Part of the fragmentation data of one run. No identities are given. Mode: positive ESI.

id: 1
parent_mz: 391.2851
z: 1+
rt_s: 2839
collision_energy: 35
149.0514   100
167.0080   23
278.8498   35

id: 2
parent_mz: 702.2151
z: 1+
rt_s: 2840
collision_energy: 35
207.1656   8
223.1024   12
267.0083   15
281.1329   18
297.1367   6
341.0665   25
355.1176   24
370.8012   36
428.9971   100
444.9264   62
589.3278   11
650.5734   6
666.4482   59
683.0186   4
683.9116   11

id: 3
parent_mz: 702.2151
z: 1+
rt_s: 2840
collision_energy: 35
206.9424   10
223.1396   15
267.0561   18
281.1280   22
296.7879   12
297.9944   7
314.1938   5
341.0823   29
342.0708   7
354.9939   33
356.0341   5
370.8821   52
371.9619   14
405.1047   4
428.9562   100
430.0117   38
444.8914   97
445.7062   21
446.3550   5
518.6973   12
519.6893   4
590.4771   7
650.5952   7
659.0949   5
665.9169   25
666.6498   77
667.6984   32
671.3952   4
684.0594   12
684.6675   19

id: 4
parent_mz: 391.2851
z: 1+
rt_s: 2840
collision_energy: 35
149.0696   100
167.0522   20
259.7128   6
278.8953   34
279.9539   8

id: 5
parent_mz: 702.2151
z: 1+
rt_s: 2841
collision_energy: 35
207.0301   7
223.0382   14
224.1293   8
267.1208   18
268.1044   8
269.1634   7
281.0372   17
282.0467   7
283.2967   7
297.0577   21
298.0788   5
314.2300   10
340.9793   18
341.9601   17
343.0052   18
355.0134   22
356.1390   17
357.1369   15
371.0110   38
371.9447   39
372.9985   14
429.0674   65
430.0259   66
431.1268   44
444.1441   5
444.8474   32
445.9445   100
446.9171   29
519.7834   14
651.0254   7
651.7919   5
666.7507   24
667.5307   69
668.4963   57
684.7607   17
685.9724   16

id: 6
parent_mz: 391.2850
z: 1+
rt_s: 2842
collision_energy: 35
149.0718   100
166.9787   22
278.2936   4
278.9330   31

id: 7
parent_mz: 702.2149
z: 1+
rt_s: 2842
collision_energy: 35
207.2004   6
223.1425   9
251.1123   6
266.9804   17
281.1208   19
296.9410   12
325.0966   7
341.0567   25
355.0506   34
358.6879   5
371.0167   44
429.0206   100
444.9341   70
589.4420   9
665.7717   11
666.6099   54
683.3685   16
684.2635   10

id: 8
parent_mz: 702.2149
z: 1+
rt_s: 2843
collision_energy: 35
207.0790   10
223.1247   22
249.2239   5
251.1119   12
266.9725   32
280.9422   8
282.0792   11
297.0643   11
314.8598   6
323.1647   6
341.0349   19
342.0959   17
355.0997   37
356.0320   13
370.3524   6
371.0085   29
372.0468   21
428.9797   100
429.9948   51
444.3742   10
445.0737   69
446.0297   45
469.2623   8
503.2115   5
518.9288   12
590.5708   11
591.5228   5
643.5966   7
657.6374   6
665.7353   13
666.5439   92
667.4371   33
682.5430   5
683.6641   14
684.7496   22
685.4875   8

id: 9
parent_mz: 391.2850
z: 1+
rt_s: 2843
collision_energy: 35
149.0628   100
166.9763   24
259.9660   9
260.7531   9
278.8581   37
280.0538   5

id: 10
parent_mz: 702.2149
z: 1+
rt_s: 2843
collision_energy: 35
207.0730   10
208.1706   7
223.0022   17
224.0418   8
266.9255   17
268.1260   16
269.1053   8
281.1286   13
282.0479   19
284.7816   5
296.8597   26
314.1990   12
341.1527   29
342.0730   18
343.2327   11
355.0196   38
356.1628   22
357.1127   20
370.8936   59
371.9859   32
373.1348   15
428.9384   66
429.9880   84
431.0219   57
444.9022   51
445.8334   100
446.8797   50
520.8647   8
651.5150   8
666.8696   25
667.6906   94
668.6336   51
683.5010   6
685.1790   32
686.1962   11
686.9509   6

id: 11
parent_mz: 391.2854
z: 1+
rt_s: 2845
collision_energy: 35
149.0371   100
167.0057   22
260.1553   8
260.7801   5
278.8788   34

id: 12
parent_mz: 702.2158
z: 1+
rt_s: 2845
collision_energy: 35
207.0520   6
223.1031   13
267.2026   16
281.1881   20
297.0505   7
341.1190   28
355.0316   34
370.9348   39
428.9117   100
444.3459   7
444.9795   57
518.8550   5
589.3462   8
650.3367   4
665.8410   12
666.7166   47
683.2633   9
684.2385   7

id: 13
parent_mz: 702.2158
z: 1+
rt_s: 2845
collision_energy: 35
207.1270   9
223.0355   12
267.2368   19
281.1660   23
282.2016   7
296.9818   17
324.9687   7
341.1794   20
342.0535   6
355.0518   30
355.9798   10
370.9041   58
372.0530   15
428.8846   100
430.0077   33
434.0987   5
444.8057   73
445.7499   24
502.9500   7
518.8630   12
578.8622   5
590.4302   4
635.4599   5
651.6161   4
665.6483   6
666.4340   31
667.3839   34
668.0726   5
682.6121   9
684.0664   17
684.9962   27
685.8192   4

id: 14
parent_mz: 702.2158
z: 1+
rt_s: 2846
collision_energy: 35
207.1641   8
223.1732   20
223.9500   6
267.0189   12
268.2534   5
280.9092   13
281.9727   17
283.2089   6
297.0561   16
298.2301   19
325.2111   5
341.0859   8
342.1339   13
343.1281   13
355.0105   24
356.0404   22
370.8510   28
371.9891   32
373.0324   7
429.0257   60
430.0099   61
430.9876   31
444.8837   48
445.9467   77
446.7225   21
502.7690   5
519.7484   13
650.9269   4
651.7031   8
666.7679   12
667.5695   100
668.5734   22
684.1959   9
685.2093   13
686.3690   11

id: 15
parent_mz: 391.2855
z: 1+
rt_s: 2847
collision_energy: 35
149.0153   100
167.0053   21
279.0224   32

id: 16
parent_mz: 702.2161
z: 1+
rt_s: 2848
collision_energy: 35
207.1021   8
223.1044   10
250.9932   7
267.0441   21
281.1258   20
297.1067   8
341.1201   30
354.9957   34
370.8417   38
428.4929   7
429.0960   100
444.9927   65
589.3143   7
665.9319   20
666.6923   44
683.2789   5
684.3090   8

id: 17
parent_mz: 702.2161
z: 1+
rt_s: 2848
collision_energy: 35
207.1250   6
223.1645   15
251.0414   4
267.1351   13
268.1780   5
281.0960   16
296.9102   15
297.9543   4
341.1744   12
342.1265   13
355.0704   36
355.9981   9
370.9337   52
372.0013   18
428.9562   100
430.0977   43
444.8753   68
446.0083   33
502.7406   6
518.7427   6
590.5120   10
639.2610   5
645.4581   5
653.7134   6
665.1868   6
666.0053   32
666.9039   71
667.9142   16
683.6548   9
684.5450   10
685.3362   16

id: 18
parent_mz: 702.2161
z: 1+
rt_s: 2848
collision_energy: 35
223.1404   21
224.1489   11
248.7708   4
265.1615   4
267.0616   26
268.0045   10
281.0991   22
282.1578   10
296.6975   10
298.1796   6
341.0237   11
342.1418   9
343.0583   13
355.1260   24
356.1978   28
357.2382   12
371.0219   53
372.0283   39
373.0519   18
428.9970   67
429.9788   87
431.0930   40
444.8597   52
445.9576   100
446.9104   21
463.7758   5
503.6139   5
650.6693   5
651.6169   8
654.4545   7
667.2599   80
667.9999   67
668.6724   43
683.7208   7
685.0487   11
686.1021   22

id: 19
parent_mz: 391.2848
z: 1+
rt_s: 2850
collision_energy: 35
149.0757   100
166.9752   24
278.8522   36

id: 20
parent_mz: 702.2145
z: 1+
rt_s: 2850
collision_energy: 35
207.0738   6
223.0972   11
251.1216   5
267.1301   13
281.1720   17
284.9378   5
296.9971   11
325.1836   6
341.0655   29
355.1082   33
370.9976   43
428.4808   6
429.1279   100
444.8818   75
518.8017   5
589.3663   8
665.9151   21
666.7097   50
683.3706   15
684.6412   6

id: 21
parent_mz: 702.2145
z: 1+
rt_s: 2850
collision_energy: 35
207.0680   8
223.0677   18
249.0854   7
265.2527   5
267.0634   13
281.0810   24
296.8591   10
325.0512   5
326.2131   6
340.9543   22
342.0746   22
355.1301   24
356.0610   17
370.8524   36
371.9536   31
428.9218   100
430.0627   55
443.9830   5
444.9365   70
445.8471   32
458.4543   5
503.3526   6
518.7248   4
520.1154   4
642.4830   9
650.1816   10
651.3663   11
665.8889   20
666.6099   34
667.4266   50
684.4389   13
685.3135   10

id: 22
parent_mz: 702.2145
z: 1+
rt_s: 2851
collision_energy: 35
207.0965   12
208.1681   5
222.9926   24
224.1424   7
267.1240   18
268.0441   6
281.1511   12
282.1300   13
296.9371   11
297.8217   11
298.7889   6
341.0455   31
342.2421   22
343.2057   7
355.0165   36
356.1485   15
357.1559   8
370.9761   42
371.9879   34
373.0853   12
428.9567   54
429.9711   76
431.0692   31
444.8580   54
445.8522   100
446.9374   22
519.8060   7
591.3209   7
650.7281   6
651.9177   10
666.3317   7
666.9490   7
667.5548   94
668.5917   39
685.0757   13
685.8949   11

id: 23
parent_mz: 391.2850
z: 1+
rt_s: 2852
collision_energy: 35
149.0701   100
167.1155   23
260.3159   12
278.8737   34

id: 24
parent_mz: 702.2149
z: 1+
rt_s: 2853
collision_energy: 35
207.1239   7
223.0385   12
267.1680   14
281.1473   15
297.0946   8
325.0432   6
341.0530   27
355.0391   31
371.0041   40
429.0724   100
444.4778   16
445.0819   50
666.1440   34
666.8817   23
683.1608   7
684.1100   8

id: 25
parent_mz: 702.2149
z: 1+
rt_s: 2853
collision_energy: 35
207.1288   13
223.0921   18
267.0806   15
281.1793   27
282.1468   4
297.0638   12
341.1151   18
342.1965   4
355.0579   36
356.0859   9
370.9528   72
371.9815   7
428.9740   100
430.0368   19
435.0421   4
444.9602   86
445.9842   8
461.8550   5
518.9651   11
590.3873   5
604.5893   5
650.7513   8
665.4293   9
666.5340   77
667.7889   19
684.3301   22
685.2612   8

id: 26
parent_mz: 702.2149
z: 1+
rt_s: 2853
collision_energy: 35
223.1560   16
224.2654   11
268.1804   17
268.9887   8
281.2081   17
282.0811   15
283.0858   7
296.9579   23
298.3668   12
299.3034   8
341.0197   27
343.3482   7
355.0479   36
356.1685   22
357.1088   13
370.9182   39
372.0021   45
372.9712   14
429.1509   100
430.0834   74
431.1566   16
444.8937   69
445.8705   89
446.9434   22
463.4371   8
495.3770   10
519.9199   13
591.4824   17
643.7194   13
658.1422   7
666.9963   26
667.6557   82
668.6260   48
684.3831   14
685.4791   26
686.5303   22

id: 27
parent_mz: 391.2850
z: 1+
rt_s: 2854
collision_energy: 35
149.0617   100
150.0843   12
166.9799   20
278.8509   31
279.9292   6

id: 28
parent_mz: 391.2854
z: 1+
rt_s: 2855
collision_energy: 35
149.0252   100
167.0422   23
279.0738   27

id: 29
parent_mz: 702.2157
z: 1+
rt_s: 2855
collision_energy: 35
207.1253   6
223.1391   11
251.1501   5
267.1030   14
281.1692   17
297.0597   9
341.0673   26
355.0278   29
370.9941   31
428.9649   100
444.9709   67
462.4237   4
518.9011   6
589.2822   5
650.3528   6
665.5231   6
666.4761   54
683.3138   8
684.2482   11

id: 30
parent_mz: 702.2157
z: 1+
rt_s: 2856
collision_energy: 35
207.1079   10
223.2060   14
266.8929   20
268.1238   5
281.1870   24
282.2386   9
296.9338   16
314.3661   6
341.0164   26
342.1156   13
355.0732   29
356.0119   13
370.9977   56
372.0250   9
428.3483   7
429.0045   86
430.1600   52
444.8385   100
445.9647   37
462.3448   5
519.0946   10
649.5414   4
666.7139   99
667.7167   35
683.1744   4
684.1187   8
685.3800   21

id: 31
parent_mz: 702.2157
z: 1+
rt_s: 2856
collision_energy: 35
207.1025   13
223.0623   20
224.1401   6
225.0609   5
249.1537   5
251.0546   7
267.1410   7
268.1606   10
269.0793   7
281.1507   29
282.1329   13
296.9638   17
298.3032   12
298.9727   6
340.9264   19
342.1337   14
343.0634   19
355.3093   41
356.1329   21
357.0800   18
370.8735   59
371.9947   34
372.9896   7
429.0143   60
430.0870   100
431.0169   49
444.8845   55
445.9387   92
446.8991   34
503.2136   5
651.3289   9
657.4874   6
667.4910   95
668.6003   38
685.1718   39
686.4086   6

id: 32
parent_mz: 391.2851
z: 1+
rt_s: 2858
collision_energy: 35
149.0406   100
167.0032   22
278.3021   4
278.9348   28

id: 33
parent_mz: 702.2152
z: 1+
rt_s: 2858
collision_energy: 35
207.1157   7
223.0955   12
251.0011   5
267.0692   12
281.1323   18
296.9922   11
325.0747   4
341.0712   31
355.1398   29
370.9720   42
428.9621   100
444.4249   14
445.0378   62
518.7599   6
589.3741   7
650.6262   4
665.7123   14
666.5845   62
683.5174   12
684.5475   5

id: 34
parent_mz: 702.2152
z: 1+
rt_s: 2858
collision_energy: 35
207.1109   7
223.1283   13
251.0147   6
265.2812   4
267.0413   11
280.9700   15
297.0580   21
314.2667   7
340.9805   20
355.2035   24
355.9754   7
370.3954   5
371.0155   62
371.9812   12
428.9236   100
429.8705   17
444.9085   71
446.0983   17
518.8431   4
589.9185   9
590.9193   7
666.1251   38
666.7842   49
667.5788   17
684.3359   13
685.3600   23

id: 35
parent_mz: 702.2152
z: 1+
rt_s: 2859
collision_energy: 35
208.1721   6
222.9973   16
224.1037   8
253.1195   5
267.1795   13
268.0472   10
269.1274   5
281.0577   17
282.0764   6
286.0666   8
296.9356   16
297.9017   9
299.2054   6
341.1217   16
342.0872   10
343.0564   8
355.1453   15
356.1637   24
357.2004   8
370.9033   57
371.9359   50
372.9329   21
428.9543   69
430.0291   88
431.0004   38
444.9905   53
445.8293   100
447.0134   25
463.9020   6
519.9521   7
651.5280   11
666.7781   27
667.6050   92
668.7073   30
684.6308   11
685.7036   14

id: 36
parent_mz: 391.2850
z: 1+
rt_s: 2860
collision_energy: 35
149.0573   100
167.0499   22
260.2979   12
279.0393   28

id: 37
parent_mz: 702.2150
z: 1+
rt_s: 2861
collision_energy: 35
207.0772   7
223.1270   14
249.0779   5
251.1389   6
267.0920   19
281.1311   17
297.0603   18
324.9637   7
341.0540   29
355.1129   31
370.9188   46
429.0059   100
444.9532   72
518.8374   6
650.1207   4
665.6757   9
666.5007   56
683.6441   9

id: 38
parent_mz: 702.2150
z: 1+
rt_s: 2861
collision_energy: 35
197.1343   4
205.0139   4
221.0905   7
223.0364   22
250.7996   6
265.0339   8
267.1576   18
268.1898   4
281.1870   14
297.0609   12
327.2783   6
341.0930   17
342.0871   8
355.1218   19
356.2275   28
358.8552   5
370.8177   34
371.8681   32
428.9067   65
429.9660   69
444.9953   100
446.0943   26
503.7949   4
526.9382   5
590.3989   13
642.6071   4
645.3174   5
651.4554   10
653.1961   5
658.5634   8
660.5444   6
666.5214   68
667.6141   44
684.0113   7
685.2276   40
686.0505   4

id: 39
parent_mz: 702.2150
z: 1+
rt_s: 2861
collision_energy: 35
207.9396   7
223.2247   12
265.1976   8
265.9778   10
267.0919   15
268.1384   11
269.1620   10
281.0701   26
282.1671   9
283.2249   10
296.9899   19
298.3426   7
315.1461   15
341.0820   23
342.1546   17
343.0876   11
355.0201   28
356.0977   43
370.7987   42
371.9190   57
373.0435   15
428.9910   61
430.0668   89
431.0439   49
444.8645   55
445.9958   98
446.9589   21
477.7588   10
519.6119   26
651.5646   12
652.4218   8
666.7418   28
667.7512   100
668.8586   29
685.0380   18
686.1150   23

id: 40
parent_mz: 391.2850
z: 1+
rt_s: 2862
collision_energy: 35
149.0291   100
150.1679   13
167.1125   25
259.9785   5
278.8122   36
279.9896   10

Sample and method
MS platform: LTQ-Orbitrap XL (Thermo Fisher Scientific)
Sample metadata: blank or medium control
Title: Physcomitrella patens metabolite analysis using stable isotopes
